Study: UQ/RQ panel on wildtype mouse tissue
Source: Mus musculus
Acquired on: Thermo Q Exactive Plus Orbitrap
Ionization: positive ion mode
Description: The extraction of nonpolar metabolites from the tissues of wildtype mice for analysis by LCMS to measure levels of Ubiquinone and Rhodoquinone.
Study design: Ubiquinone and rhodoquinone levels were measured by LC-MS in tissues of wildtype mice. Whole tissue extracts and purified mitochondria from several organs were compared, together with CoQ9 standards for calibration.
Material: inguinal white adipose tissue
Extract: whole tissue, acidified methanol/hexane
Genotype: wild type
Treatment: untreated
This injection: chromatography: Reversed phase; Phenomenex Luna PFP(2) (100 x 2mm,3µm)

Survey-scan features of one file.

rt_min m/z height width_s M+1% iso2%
8.81 833.6 9.8e3 2 75 -
8.81 817.6 9.7e3 1 - -
8.81 756.6 9.0e3 14 - -
8.81 656.5 8.9e3 1 - -
8.81 684.4 8.8e3 6 - -
8.81 661.5 1.5e4 4 - -
8.81 874.8 1.1e4 3 - -
8.81 659.5 1.3e4 2 - -
8.81 697.6 1.1e4 1 - -
8.82 612.6 4.8e4 1 - -
8.82 757.6 1.4e4 2 - -
8.82 641.6 9.0e3 2 - -
8.82 638.6 1.9e4 1 - -
8.82 829.6 1.4e4 3 - -
8.82 696.7 2.4e4 3 - -
8.82 943.7 2.4e4 1 - -
8.82 657.5 1.6e4 1 - -
8.82 601.5 1.5e4 1 - -
8.82 798.6 9.4e3 7 - -
8.83 757.6 1.7e4 1 - -
8.83 668.6 3.0e4 2 - -
8.83 604.5 2.4e4 5 - -
8.83 696.7 2.3e4 2 - -
8.83 638.6 2.1e4 2 46 -
8.83 817.6 1.3e4 1 - -
8.83 815.6 1.3e4 12 - -
8.83 873.7 1.2e4 2 - -
8.83 700.5 9.7e3 3 - -
8.83 626.6 9.2e3 1 - -
8.83 610.6 2.3e4 2 - -
8.83 823.6 1.8e4 12 - -
8.83 662.7 9.3e3 3 - -
8.84 615.6 4.2e4 1 - -
8.84 613.6 2.6e4 1 - -
8.84 857.7 3.1e4 5 - -
8.84 888.7 1.6e4 3 - -
8.84 862.6 1.1e4 8 - -
8.84 877.7 1.8e4 4 - -
8.84 771.6 1.4e4 2 - -
8.84 697.6 1.2e4 2 - -
8.84 854.7 1.0e4 3 - -
8.84 852.7 9.4e3 2 - -
8.85 758.6 1.1e4 10 - -
8.85 973.7 1.0e4 7 - -
8.85 604.6 2.1e4 1 - -
8.85 689.5 1.2e4 10 - -
8.85 873.7 1.2e4 2 - -
8.85 698.7 9.3e3 2 - -
8.85 641.4 3.8e4 5 - -
8.85 647.5 2.9e4 66 - -
8.85 943.7 2.6e4 3 - -
8.85 628.5 2.3e4 4 - -
8.85 759.6 1.7e4 9 - -
8.85 601.5 1.6e4 2 32 -
8.85 904.7 1.5e4 5 - -
8.85 829.6 1.4e4 4 - -
8.85 795.6 1.4e4 2 - -
8.85 729.5 1.2e4 6 - -
8.85 646.8 1.2e4 2 - -
8.85 769.6 1.1e4 5 - -
8.85 960.7 1.0e4 10 - -
8.85 699.4 9.8e3 9 - -
8.86 859.7 2.0e4 14 - -
8.86 629.5 1.9e4 10 - -
8.86 659.5 1.6e4 4 - -
8.86 878.7 1.2e4 1 - -
8.86 888.7 1.1e4 2 - -
8.86 632.6 1.9e4 29 31 -
8.86 843.7 1.7e4 6 - -
8.86 704.5 1.3e4 16 - -
8.86 643.5 9.3e3 4 - -
8.86 668.6 2.8e4 2 - -
8.86 610.6 2.4e4 1 43 -
8.86 644.5 2.3e4 4 - -
8.86 757.6 1.7e4 1 - -
8.86 851.7 1.1e4 8 - -
8.86 966.7 1.0e4 3 - -
8.86 804.6 9.8e3 6 - -
8.86 682.8 9.2e3 4 - -
8.86 718.5 9.1e3 5 - -
8.86 607.4 8.9e3 1 63 -
8.86 782.6 8.9e3 9 - -
8.86 730.6 1.2e4 4 - -
8.86 697.6 1.2e4 2 62 -
8.87 817.6 1.0e4 3 - -
8.87 878.7 8.9e3 2 - -
8.87 638.6 1.9e4 2 - -
8.87 662.7 1.0e4 1 - -
8.87 956.7 9.1e3 7 - -
8.87 696.7 2.3e4 2 - -
8.87 757.6 1.6e4 1 - -
8.87 877.7 1.5e4 2 - -
8.88 818.6 8.9e3 2 - -
8.88 743.5 8.9e3 3 - -
8.88 771.6 9.6e3 2 - -
8.88 638.6 2.1e4 1 - -
8.88 773.6 1.4e4 1 - -
8.89 641.4 2.3e4 0 - -
8.89 852.7 9.5e3 5 - -
8.89 857.6 2.6e4 1 - -
8.89 657.5 1.7e4 2 - -
8.89 900.8 1.4e4 6 - -
8.89 874.8 1.4e4 5 64 -
8.89 817.6 1.2e4 3 - -
8.89 878.7 1.1e4 3 - -
8.90 659.5 1.1e4 1 - -
8.90 758.6 1.0e4 2 - -
8.90 696.7 2.3e4 3 - -
8.90 638.6 1.9e4 1 - -
8.90 610.6 2.6e4 1 - -
8.90 616.5 1.8e4 10 - -
8.90 661.5 1.4e4 1 - -
8.90 771.6 1.1e4 2 - -
8.90 646.5 9.9e3 2 - -
8.90 656.5 9.4e3 4 - -
8.90 633.6 8.8e3 3 - -
8.90 613.6 2.7e4 2 - -
8.90 857.7 2.6e4 1 - -
8.90 686.4 2.4e4 5 - -
8.90 628.5 2.1e4 5 - -
8.90 877.7 1.9e4 1 - -
8.90 773.6 1.8e4 3 - -
8.90 757.6 1.5e4 2 - -
8.90 646.7 1.2e4 2 - -
8.90 690.5 1.1e4 2 - -
8.90 700.5 9.7e3 2 - -
8.91 610.6 2.2e4 0 - -
8.91 730.6 1.2e4 3 - -
8.91 972.7 9.3e3 1 - -
8.91 668.6 2.9e4 2 - -
8.91 888.7 1.3e4 3 - -
8.91 638.6 1.8e4 1 - -
8.92 657.5 1.7e4 3 - -
8.92 613.6 2.2e4 1 - -
8.92 743.6 9.7e3 2 - -
8.92 668.6 2.6e4 1 - -
8.92 610.6 2.2e4 1 48 -
8.92 659.5 1.5e4 2 - -
8.92 714.7 1.0e4 6 - -
8.92 699.5 9.3e3 3 - -
8.92 644.5 2.4e4 10 - -
8.92 934.9 1.2e4 16 - -
8.93 757.6 1.6e4 1 - -
8.93 730.6 1.2e4 3 - -
8.93 661.5 1.1e4 2 - -
8.93 620.4 4.8e4 26 - -
8.93 738.5 9.9e3 7 - -
8.93 604.5 3.0e4 2 - -
8.93 857.7 2.9e4 2 - -
8.93 610.6 2.3e4 1 40 -
8.93 638.6 2.0e4 1 - -
8.93 888.7 1.6e4 3 - -
8.93 749.5 1.2e4 5 - -
8.93 817.6 1.1e4 1 - -
8.93 769.6 9.7e3 2 - -
8.93 859.7 1.5e4 3 - -
8.93 880.8 1.4e4 6 - -
8.93 962.7 1.2e4 18 - -
8.93 805.6 1.2e4 1 - -
8.93 771.6 1.1e4 5 - -
8.93 646.8 1.1e4 2 - -
8.94 600.6 1.6e4 1 - -
8.94 878.7 1.1e4 4 - -
8.94 601.5 1.4e4 4 - -
8.94 667.5 9.3e3 3 - -
8.94 815.6 8.9e3 2 - -
8.94 818.6 8.9e3 2 - -
8.95 638.6 1.9e4 2 - -
8.95 877.7 1.5e4 3 - -
8.95 943.7 2.1e4 2 - -
8.95 661.5 1.2e4 3 - -
8.95 817.5 1.1e4 2 - -
8.95 604.6 2.1e4 1 - -
8.95 829.6 1.3e4 2 - -
8.95 757.6 1.2e4 1 - -
8.95 662.7 9.6e3 2 - -
8.96 688.5 1.9e4 7 - -
8.96 873.7 1.0e4 4 - -
8.96 629.5 1.8e4 2 - -
8.96 659.5 1.3e4 2 - -
8.96 757.6 1.6e4 1 - -
8.96 880.8 1.1e4 2 - -
8.96 646.7 1.1e4 2 - -
8.96 656.5 8.9e3 1 - -
8.96 628.5 2.3e4 4 - -
8.96 843.7 2.0e4 6 - -
8.96 601.5 1.4e4 2 - -
8.96 877.7 1.4e4 2 - -
8.96 714.7 8.8e3 5 - -
8.97 696.6 2.4e4 2 - -
8.97 668.6 3.1e4 3 - -
8.97 943.7 2.4e4 1 - -
8.97 657.5 1.7e4 2 - -
8.97 629.5 1.5e4 1 - -
8.97 966.7 9.7e3 4 - -
8.98 773.6 1.9e4 3 - -
8.98 662.7 1.0e4 2 - -
8.98 646.5 9.7e3 1 - -
8.98 818.6 9.5e3 6 - -
8.98 659.5 1.4e4 1 - -
8.98 641.4 3.1e4 5 - -
8.98 646.8 1.3e4 2 - -
8.98 698.8 1.0e4 2 - -
8.98 956.7 9.4e3 4 - -
8.98 610.7 1.9e4 1 63 -
8.98 757.6 1.6e4 1 - -
8.98 829.6 1.2e4 2 - -
8.98 656.5 1.0e4 1 - -
8.99 730.6 1.3e4 5 - -
8.99 668.6 2.8e4 1 - -
8.99 700.5 1.0e4 1 - -
8.99 621.4 2.7e4 37 - -
8.99 857.7 2.9e4 4 - -
8.99 613.6 2.6e4 2 - -
8.99 943.7 2.3e4 2 - -
8.99 619.4 2.1e4 22 - -
8.99 757.6 1.3e4 1 - -
9.00 638.6 2.0e4 2 46 -
9.00 817.6 1.2e4 1 - -
9.00 697.6 1.2e4 3 - -
9.00 668.6 2.9e4 1 - -
9.00 600.5 1.9e4 6 - -
9.00 659.5 1.7e4 1 - -
9.00 771.6 1.5e4 4 - -
9.00 698.7 8.7e3 3 - -
9.01 610.6 2.5e4 2 - -
9.01 641.5 1.6e4 1 - -
9.01 657.5 1.4e4 1 - -
9.01 613.6 2.3e4 1 - -
9.01 769.6 1.1e4 3 - -
9.01 686.5 1.1e4 2 - -
9.01 676.5 9.9e3 3 - -
9.01 696.7 2.0e4 1 - -
9.01 877.7 1.4e4 3 - -
9.01 659.5 1.2e4 1 - -
9.01 719.5 9.8e3 6 - -
9.01 638.6 1.6e4 1 - -
9.01 689.5 1.0e4 1 - -
9.02 601.5 1.7e4 2 - -
9.02 843.7 1.7e4 2 - -
9.02 646.8 1.1e4 1 - -
9.02 604.6 1.6e4 1 - -
9.02 662.7 1.1e4 2 - -
9.02 817.6 9.7e3 1 - -
9.02 743.5 1.1e4 3 - -
9.03 616.7 2.2e4 2 - -
9.03 696.7 2.0e4 1 - -
9.03 638.6 1.8e4 2 - -
9.03 657.5 1.6e4 2 - -
9.03 878.7 1.1e4 1 - -
9.03 817.6 1.0e4 1 - -
9.03 757.6 1.3e4 2 - -
9.03 888.8 1.4e4 4 - -
9.03 659.5 1.4e4 1 - -
9.03 611.5 1.1e4 3 - -
9.03 779.6 1.0e4 1 - -
9.03 822.6 9.7e3 12 - -
9.04 668.6 3.0e4 2 - -
9.04 628.5 2.2e4 4 - -
9.04 613.6 2.3e4 1 - -
9.04 604.6 1.9e4 1 - -
9.04 829.6 1.2e4 1 - -
9.04 627.5 9.7e3 7 - -
9.04 684.4 9.5e3 5 - -
9.04 877.7 1.6e4 2 - -
9.04 843.7 1.5e4 1 81 -
9.04 874.8 1.3e4 8 - -
9.04 744.6 1.2e4 3 - -
9.05 641.5 2.4e4 1 - -
9.05 696.6 2.1e4 1 - -
9.05 661.5 1.1e4 6 - -
9.05 943.7 2.9e4 5 - -
9.05 610.6 2.7e4 3 46 -
9.05 859.7 2.0e4 6 - -
9.05 629.5 2.0e4 7 - -
9.05 901.7 2.0e4 11 - -
9.05 640.6 1.9e4 17 - -
9.05 829.6 1.6e4 1 - -
9.05 757.6 1.6e4 1 - -
9.05 631.6 1.5e4 2 - -
9.05 900.8 1.5e4 9 - -
9.05 880.8 1.5e4 4 - -
9.05 970.7 1.4e4 3 - -
9.05 849.6 1.3e4 1 - -
9.05 875.6 1.3e4 1 47 -
9.05 758.6 1.3e4 4 - -
9.05 689.5 1.1e4 2 - -
9.05 714.7 1.1e4 3 - -
9.05 833.4 1.1e4 6 - -
9.05 698.8 1.0e4 1 - -
9.05 662.7 9.5e3 3 - -
9.05 906.7 3.7e4 53 - -
9.05 857.7 3.1e4 2 - -
9.05 811.6 3.0e4 31 - -
9.05 929.7 3.0e4 32 - -
9.05 785.6 2.8e4 42 - -
9.05 787.6 2.6e4 44 - -
9.05 825.6 2.4e4 5 47 -
9.05 773.6 2.3e4 3 - -
9.05 840.7 2.2e4 5 - -
9.05 601.5 2.2e4 1 35 -
9.05 835.6 2.0e4 22 - -
9.05 888.7 2.0e4 14 - -
9.05 657.5 1.7e4 2 - -
9.05 646.8 1.5e4 4 - -
9.05 815.6 1.5e4 9 - -
9.05 833.6 1.3e4 6 - -
9.05 817.6 1.2e4 2 - -
9.05 956.7 1.1e4 7 - -
9.05 804.6 1.1e4 5 - -
9.05 796.6 9.7e3 3 - -
9.05 729.5 9.5e3 1 - -
9.05 966.7 9.2e3 2 - -
9.05 659.5 1.5e4 2 - -
9.06 973.7 9.8e3 11 - -
9.06 879.8 2.0e4 18 - -
9.06 877.7 2.0e4 1 73 -
9.06 853.7 1.7e4 7 - -
9.06 729.5 1.1e4 4 - -
9.06 852.6 1.1e4 4 - -
9.06 696.7 2.0e4 2 - -
9.06 774.6 1.6e4 8 - -
9.06 730.6 1.3e4 3 - -
9.06 766.5 1.8e4 2 - -
9.06 829.6 1.4e4 2 - -
9.07 902.7 1.5e4 7 - -
9.07 757.6 1.3e4 2 - -
9.07 904.7 1.2e4 4 - -
9.07 604.6 2.2e4 1 - -
9.08 771.6 1.1e4 1 - -
9.08 697.7 1.3e4 6 62 -
9.08 773.6 1.6e4 2 - -
9.08 638.6 1.7e4 1 51 -
9.08 703.4 1.2e4 5 - -
9.08 873.7 1.1e4 4 - -
9.08 606.4 1.1e4 1 - -
9.08 661.5 1.0e4 1 - -
9.08 682.8 1.0e4 2 - -
9.08 611.6 9.8e3 1 - -
9.09 668.6 2.9e4 2 - -
9.09 649.4 2.3e4 43 - -
9.09 628.5 2.2e4 2 - -
9.09 771.6 1.1e4 1 - -
9.09 854.7 9.3e3 5 - -
9.09 616.6 2.5e4 15 - -
9.09 843.7 2.0e4 2 - -
9.09 877.7 1.7e4 3 - -
9.09 817.5 1.4e4 2 - -
9.09 848.6 1.1e4 12 - -
9.09 646.7 8.7e3 1 - -
9.09 638.6 1.9e4 1 - -
9.10 874.8 1.2e4 1 68 -
9.10 859.7 2.1e4 10 - -
9.10 766.5 1.8e4 1 - -
9.10 757.6 1.7e4 2 - -
9.10 730.6 1.5e4 6 - -
9.10 666.7 1.4e4 1 - -
9.10 829.6 1.4e4 1 - -
9.10 977.7 9.5e3 7 - -
9.10 743.5 9.4e3 3 - -
9.10 857.7 2.9e4 4 - -
9.10 943.7 2.6e4 3 - -
9.10 797.6 2.1e4 25 - -
9.10 659.5 1.8e4 4 - -
9.10 812.6 1.7e4 3 - -
9.10 657.5 1.7e4 2 - -
9.10 731.5 1.6e4 16 - -
9.10 646.8 1.2e4 1 - -
9.10 966.7 1.1e4 17 - -
9.10 779.6 1.0e4 2 - -
9.10 633.6 9.4e3 2 - -
9.10 975.8 9.3e3 3 - -
9.10 850.7 9.1e3 3 - -
9.10 880.8 1.2e4 10 - -
9.10 834.6 9.5e3 6 - -
9.11 610.6 2.0e4 1 - -
9.11 757.6 1.6e4 2 - -
9.11 830.6 1.3e4 6 - -
9.11 601.5 1.7e4 2 - -
9.11 665.5 3.2e4 14 - -
9.11 644.5 2.6e4 4 - -
9.11 773.6 1.8e4 1 - -
9.11 829.6 1.2e4 2 - -
9.11 958.7 9.1e3 2 - -
9.11 638.6 1.8e4 2 - -
9.11 611.6 1.2e4 2 - -
9.11 661.5 1.0e4 1 - -
9.12 628.5 2.6e4 2 - -
9.12 843.7 1.6e4 2 - -
9.12 769.6 1.3e4 5 - -
9.12 699.5 9.6e3 14 - -
9.12 646.8 1.1e4 2 - -
9.13 843.7 1.5e4 1 - -
9.13 662.7 9.7e3 5 - -
9.13 659.5 1.3e4 2 - -
9.13 840.7 1.7e4 2 - -
9.13 661.5 1.2e4 3 - -
9.13 857.7 2.8e4 1 - -
9.13 668.6 2.7e4 1 - -
9.14 672.5 1.9e4 16 - -
